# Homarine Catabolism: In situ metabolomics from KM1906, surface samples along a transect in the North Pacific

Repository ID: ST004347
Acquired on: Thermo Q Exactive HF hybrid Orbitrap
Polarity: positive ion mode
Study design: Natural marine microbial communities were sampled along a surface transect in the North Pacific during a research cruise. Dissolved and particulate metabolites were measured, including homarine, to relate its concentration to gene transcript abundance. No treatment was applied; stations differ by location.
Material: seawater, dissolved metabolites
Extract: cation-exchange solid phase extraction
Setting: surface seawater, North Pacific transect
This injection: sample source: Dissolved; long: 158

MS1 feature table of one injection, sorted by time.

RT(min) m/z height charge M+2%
13.54 111.081 1.7e4 - -
13.54 423.904 1.7e4 - -
13.54 112.095 1.6e4 - -
13.54 90.056 1.4e4 - -
13.56 398.913 2.6e4 - -
13.56 363.002 1.6e4 - -
13.57 334.090 1.6e4 - -
13.59 171.102 1.4e4 - -
13.59 109.065 1.4e4 - -
13.60 383.877 1.8e4 - -
13.60 165.068 1.8e4 - -
13.60 218.984 1.7e4 - -
13.60 148.112 1.6e4 - -
13.62 480.861 2.2e4 - -
13.62 125.096 1.6e4 - -
13.62 116.082 1.6e4 - -
13.63 397.916 5.0e4 - -
13.63 323.910 1.5e4 - -
13.65 502.881 2.2e4 - -
13.65 362.929 2.1e4 - -
13.67 170.154 1.4e4 - -
13.68 479.863 3.0e4 - -
13.68 96.056 2.4e4 - -
13.70 344.892 2.4e4 - -
13.70 151.097 1.5e4 - -
13.70 181.011 1.5e4 - -
13.71 382.877 5.7e4 - -
13.71 440.906 1.9e4 - -
13.73 100.040 1.5e4 - -
13.74 93.045 2.1e4 - -
13.74 124.041 2.1e4 - -
13.74 242.907 2.0e4 - -
13.74 476.891 1.8e4 - -
13.74 364.867 1.4e4 - -
13.76 473.898 2.9e4 - -
13.76 217.950 2.1e4 - -
13.76 435.951 1.8e4 - -
13.76 504.862 1.6e4 - -
13.76 421.873 1.5e4 - -
13.78 422.870 4.5e4 1 -
13.78 164.930 4.4e4 - -
13.78 166.050 1.9e4 - -
13.79 220.925 5.6e4 - -
13.79 304.900 3.1e4 - -
13.79 298.903 1.7e4 - -
13.79 358.202 1.4e4 - -
13.81 191.128 1.7e4 - -
13.81 354.051 1.5e4 - -
13.82 458.914 1.6e4 - -
13.89 518.902 1.6e4 - -
13.90 194.988 1.7e4 - -
13.90 183.161 1.7e4 - -
13.90 212.165 1.6e4 - -
13.90 314.147 1.6e4 - -
13.92 142.948 6.6e4 - -
13.92 547.916 1.7e4 - -
13.92 256.166 1.5e4 - -
13.93 364.935 2.0e4 - -
13.95 77.039 2.8e4 - -
13.97 286.957 3.4e4 - -
13.97 542.915 2.3e4 - -
13.97 420.930 1.5e4 - -
13.98 270.041 3.2e4 - -
13.98 524.904 3.0e4 - -
13.98 284.921 1.7e4 - -
14.00 364.028 4.5e4 - -
14.00 262.939 2.1e4 - -
14.03 362.993 2.2e4 - -
14.03 198.944 1.6e4 - -
14.04 470.940 4.5e4 - -
14.04 309.973 3.5e4 - -
14.04 313.984 3.1e4 - -
14.04 321.967 2.4e4 - -
14.04 602.881 2.1e4 - -
14.04 329.018 1.6e4 - -
14.06 318.939 4.6e4 - -
14.06 395.920 4.3e4 - -
14.06 456.883 3.5e4 - -
14.06 387.939 2.0e4 - -
14.06 101.108 1.7e4 - -
14.06 500.891 1.7e4 - -
14.08 308.939 2.8e4 - -
14.08 130.065 1.6e4 - -
14.09 254.939 1.5e4 - -
14.09 642.874 1.5e4 - -
14.11 578.868 1.7e4 - -
14.11 375.938 1.5e4 - -
14.11 522.872 1.5e4 - -
14.11 357.973 1.5e4 - -
14.12 392.960 2.6e4 - -
14.12 480.860 1.7e4 - -
14.12 89.060 1.6e4 - -
14.12 580.859 1.6e4 - -
14.14 393.958 1.7e4 - -
14.14 357.099 1.6e4 - -
14.16 229.199 1.6e4 - -
14.16 66.035 1.5e4 - -
14.16 227.570 1.5e4 - -
14.16 506.853 1.4e4 - -
14.17 165.068 1.8e4 - -
14.17 596.879 1.5e4 - -
14.20 390.965 2.9e4 - -
14.20 244.933 2.6e4 - -
14.22 231.951 1.5e4 - -
14.23 134.967 4.5e4 - -
14.23 156.949 4.1e4 - -
14.27 295.973 1.8e4 - -
14.27 232.985 1.6e4 - -
14.30 196.941 1.6e4 - -
14.31 498.855 4.5e4 1 -
14.31 300.928 3.7e4 - -
14.31 442.860 2.4e4 - -
14.31 136.062 2.2e4 - -
14.31 576.833 2.1e4 - -
14.31 106.066 2.0e4 - -
14.31 238.889 1.9e4 - -
14.31 520.838 1.9e4 - -
14.31 270.885 1.9e4 - -
14.31 101.108 1.8e4 - -
14.31 338.886 1.8e4 - -
14.31 241.004 1.7e4 - -
14.31 139.112 1.7e4 - -
14.31 139.075 1.6e4 - -
14.31 179.064 1.5e4 - -
14.31 122.060 1.5e4 - -
14.31 174.113 1.5e4 - -
14.31 360.868 1.4e4 - -
14.33 204.913 6.6e4 - -
14.33 85.052 5.0e4 - -
14.33 420.878 4.8e4 - -
14.33 120.056 4.6e4 - -
14.33 96.056 4.5e4 - -
14.33 180.895 4.3e4 - -
14.33 378.906 4.1e4 - -
14.33 184.949 3.3e4 - -
14.33 69.045 3.3e4 - -
14.33 123.056 3.0e4 - -
14.33 224.979 3.0e4 - -
14.33 86.097 2.9e4 - -
14.33 77.039 2.8e4 - -
14.33 342.900 2.8e4 - -
14.33 97.051 2.3e4 - -
14.33 618.804 2.3e4 - -
14.33 199.930 2.3e4 - -
14.33 306.852 2.2e4 - -
14.33 166.916 2.2e4 - -
14.33 107.061 2.2e4 - -
14.33 198.896 1.8e4 - -
14.33 493.900 1.6e4 - -
14.33 139.050 1.5e4 - -
14.33 108.045 1.5e4 - -
14.33 360.181 1.5e4 - -
14.35 239.923 5.6e4 - -
14.35 176.962 3.0e4 - -
14.35 70.041 2.3e4 - -
14.35 73.040 2.2e4 - -
14.35 144.081 2.1e4 - -
14.35 135.067 1.6e4 - -
14.35 105.070 1.6e4 - -
14.35 121.051 1.5e4 - -
14.36 520.356 3.3e4 - -
14.36 319.880 3.1e4 - -
14.36 223.945 2.2e4 - -
14.36 354.027 1.9e4 - -
14.36 281.983 1.9e4 - -
14.36 210.197 1.9e4 - -
14.36 356.280 1.6e4 - -
14.36 540.827 1.5e4 - -
14.38 404.819 2.8e4 - -
14.38 205.947 2.0e4 - -
14.38 318.893 2.0e4 - -
14.38 234.134 1.6e4 - -
14.38 127.087 1.6e4 - -
14.38 171.102 1.5e4 - -
14.38 613.849 1.5e4 - -
14.38 224.992 1.5e4 - -
14.39 340.865 5.4e4 - -
14.39 264.884 4.3e4 - -
14.39 261.943 2.3e4 - -
14.39 186.185 2.1e4 - -
14.39 97.085 1.8e4 - -
14.41 377.882 5.9e4 - -
14.41 502.787 3.1e4 - -
14.41 244.024 2.8e4 - -
14.41 727.819 2.2e4 - -
14.41 455.860 2.0e4 - -
14.41 251.985 2.0e4 - -
14.41 97.017 1.8e4 - -
14.41 148.112 1.7e4 - -
14.41 230.175 1.6e4 - -
14.42 249.185 1.4e4 - -
14.44 117.103 1.9e4 - -
14.44 401.870 1.6e4 - -
14.44 402.868 1.6e4 - -
14.44 281.933 1.6e4 - -
14.46 445.949 2.7e4 - -
14.46 450.904 2.3e4 - -
14.46 115.076 1.8e4 - -
14.46 470.881 1.6e4 - -
14.46 115.051 1.6e4 - -
14.46 110.060 1.6e4 - -
14.46 150.092 1.4e4 - -
14.47 335.910 2.2e4 - -
14.47 161.059 2.1e4 - -
14.47 832.903 1.9e4 - -
14.47 105.070 1.5e4 - -
14.47 295.918 1.4e4 - -
14.49 712.954 5.2e4 - -
14.49 607.870 4.0e4 - -
14.49 481.904 3.8e4 - -
14.49 211.005 2.3e4 - -
14.49 675.937 2.1e4 - -
14.49 711.892 1.6e4 - -
14.50 487.921 6.5e4 - -
14.50 375.930 2.2e4 - -
14.50 719.905 2.1e4 - -
14.50 827.948 2.0e4 - -
14.50 135.024 1.9e4 - -
14.50 195.122 1.6e4 - -
14.50 465.926 1.4e4 - -
14.50 276.053 1.4e4 - -
14.52 363.016 5.8e4 - -
14.52 230.995 5.8e4 - -
14.52 77.039 3.2e4 - -
14.52 254.973 2.3e4 - -
14.52 100.040 1.6e4 - -
14.52 489.917 1.5e4 - -
14.54 593.004 5.7e4 - -
14.54 292.942 5.2e4 - -
14.54 707.998 3.6e4 - -
14.54 596.898 3.0e4 - -
14.54 281.009 2.0e4 - -
14.54 606.808 2.0e4 - -
14.54 181.011 1.7e4 - -
14.54 136.076 1.6e4 - -
14.54 714.950 1.5e4 - -
14.54 170.118 1.4e4 - -
14.55 478.010 5.8e4 - -
14.55 179.010 5.6e4 - -
14.55 717.909 4.6e4 - -
14.55 492.876 4.3e4 - -
14.55 366.910 3.6e4 - -
14.55 722.864 3.5e4 - -
14.55 612.825 2.9e4 - -
14.55 407.936 2.5e4 - -
14.55 599.956 2.5e4 - -
14.55 716.848 2.3e4 - -
14.55 250.018 2.2e4 - -
14.55 330.955 2.0e4 - -
14.55 202.144 1.9e4 - -
14.55 172.097 1.8e4 - -
14.55 604.911 1.5e4 - -
14.55 211.170 1.5e4 - -
14.57 251.991 5.9e4 - -
14.57 412.891 3.5e4 - -
14.57 601.853 3.0e4 - -
14.57 259.929 2.4e4 - -
14.57 371.865 2.3e4 - -
14.57 369.967 1.7e4 - -
14.57 183.102 1.7e4 - -
14.57 325.999 1.6e4 - -
14.57 88.088 1.6e4 - -
14.57 178.123 1.5e4 - -
14.57 680.892 1.5e4 - -
14.57 440.994 1.5e4 - -
14.57 139.050 1.4e4 - -
14.58 486.859 4.3e4 - -
14.58 333.969 3.5e4 - -
14.58 497.832 2.7e4 - -
14.58 153.957 1.7e4 - -
14.58 721.803 1.6e4 - -
14.58 198.934 1.5e4 - -
14.60 241.004 1.8e4 - -
14.60 213.160 1.4e4 - -
14.62 297.898 4.0e4 - -
14.62 491.815 1.8e4 - -
14.63 338.924 5.8e4 - -
14.63 278.862 5.2e4 - -
14.63 405.913 4.0e4 - -
14.63 417.847 3.8e4 - -
14.63 158.913 3.6e4 - -
14.63 303.915 3.0e4 - -
14.63 363.941 1.9e4 - -
14.63 401.870 1.5e4 - -
14.63 617.781 1.4e4 - -
14.65 319.879 3.4e4 - -
14.65 144.934 3.2e4 - -
14.65 460.815 2.5e4 - -
14.65 404.819 2.5e4 - -
14.65 236.985 2.4e4 - -
14.65 276.976 2.1e4 - -
14.65 493.900 2.0e4 - -
14.65 205.947 1.9e4 - -
14.65 199.930 1.9e4 - -
14.65 613.850 1.6e4 - -
14.65 341.862 1.6e4 - -
14.65 535.873 1.6e4 - -
14.66 218.975 6.6e4 - -
14.66 239.923 5.3e4 - -
14.66 378.906 4.2e4 - -
14.66 300.928 3.8e4 - -
14.66 373.950 3.4e4 - -
14.66 198.896 1.9e4 - -
14.66 202.997 1.9e4 - -
14.66 576.833 1.6e4 - -
14.66 369.135 1.6e4 - -
14.66 360.906 1.5e4 - -
14.66 227.569 1.4e4 - -
14.68 224.979 2.7e4 - -
14.68 342.900 2.4e4 - -
14.68 166.916 2.3e4 - -
14.68 618.805 2.2e4 - -
14.68 198.944 2.1e4 - -
14.68 318.893 1.9e4 - -
14.68 217.941 1.7e4 - -
14.68 281.983 1.7e4 - -
14.68 354.027 1.7e4 - -
14.68 258.968 1.7e4 - -
14.68 540.827 1.5e4 - -
14.69 498.855 5.2e4 1 -
14.69 420.878 4.8e4 - -
14.69 180.895 3.4e4 - -
14.69 306.852 2.9e4 - -
14.69 338.886 2.4e4 - -
14.69 520.838 2.1e4 - -
14.69 151.097 1.5e4 - -
14.69 299.932 1.5e4 - -
14.69 115.076 1.5e4 - -
14.69 379.902 1.5e4 - -
14.69 261.144 1.4e4 - -
14.71 270.885 2.3e4 - -
14.71 238.889 2.0e4 - -
14.71 223.945 1.9e4 - -
14.71 354.051 1.8e4 - -
14.71 442.860 1.8e4 - -
14.73 288.290 1.4e4 - -
14.74 111.081 1.6e4 - -
14.77 416.862 1.7e4 - -
14.79 296.918 1.8e4 - -
14.79 276.921 1.8e4 - -
14.79 477.869 1.7e4 - -
14.79 444.895 1.6e4 - -
14.79 66.035 1.6e4 - -
14.81 338.870 1.8e4 - -
14.81 129.957 1.5e4 - -
14.82 89.108 4.9e4 - -
14.82 185.154 1.6e4 - -
14.82 378.863 1.4e4 - -
14.84 124.043 1.5e4 - -
14.85 140.959 4.5e4 - -
14.85 315.921 2.1e4 - -
14.87 294.952 5.6e4 - -
14.87 180.102 1.4e4 - -
14.90 289.249 1.5e4 - -
14.90 484.871 1.5e4 - -
14.95 356.881 3.8e4 - -
14.95 77.039 3.0e4 - -
14.95 275.928 2.0e4 - -
14.95 404.859 1.7e4 - -
14.95 451.928 1.5e4 - -
14.95 284.295 1.5e4 - -
14.95 126.092 1.5e4 - -
14.96 202.934 2.0e4 - -
14.96 261.121 1.9e4 - -
15.00 552.871 2.8e4 - -
15.00 335.978 2.4e4 - -
15.00 298.903 2.1e4 - -
15.00 274.910 2.0e4 - -
15.00 165.068 1.7e4 - -
15.00 212.165 1.6e4 - -
15.00 100.051 1.6e4 - -
15.00 304.937 1.6e4 - -
15.00 140.126 1.6e4 - -
15.01 96.056 4.2e4 - -
15.01 70.041 2.0e4 - -
15.01 107.061 1.9e4 - -
15.01 98.061 1.9e4 - -
15.01 314.147 1.6e4 - -
15.01 73.077 1.6e4 - -
15.01 279.903 1.6e4 - -
15.01 141.047 1.4e4 - -
15.04 421.874 1.6e4 - -
15.04 140.143 1.6e4 - -
15.04 343.154 1.4e4 - -
15.06 300.885 3.9e4 - -
15.06 125.082 2.3e4 - -
15.06 379.902 1.9e4 - -
15.06 506.853 1.6e4 - -
15.06 171.102 1.6e4 - -
15.06 423.904 1.6e4 - -
15.06 315.301 1.5e4 - -
15.07 313.996 3.8e4 - -
15.07 294.973 2.0e4 - -
15.07 227.571 1.7e4 - -
15.07 249.185 1.6e4 - -
15.09 384.403 2.1e4 - -
15.09 580.860 1.8e4 - -
15.09 277.098 1.5e4 - -
15.09 108.045 1.5e4 - -
15.11 124.041 1.9e4 - -
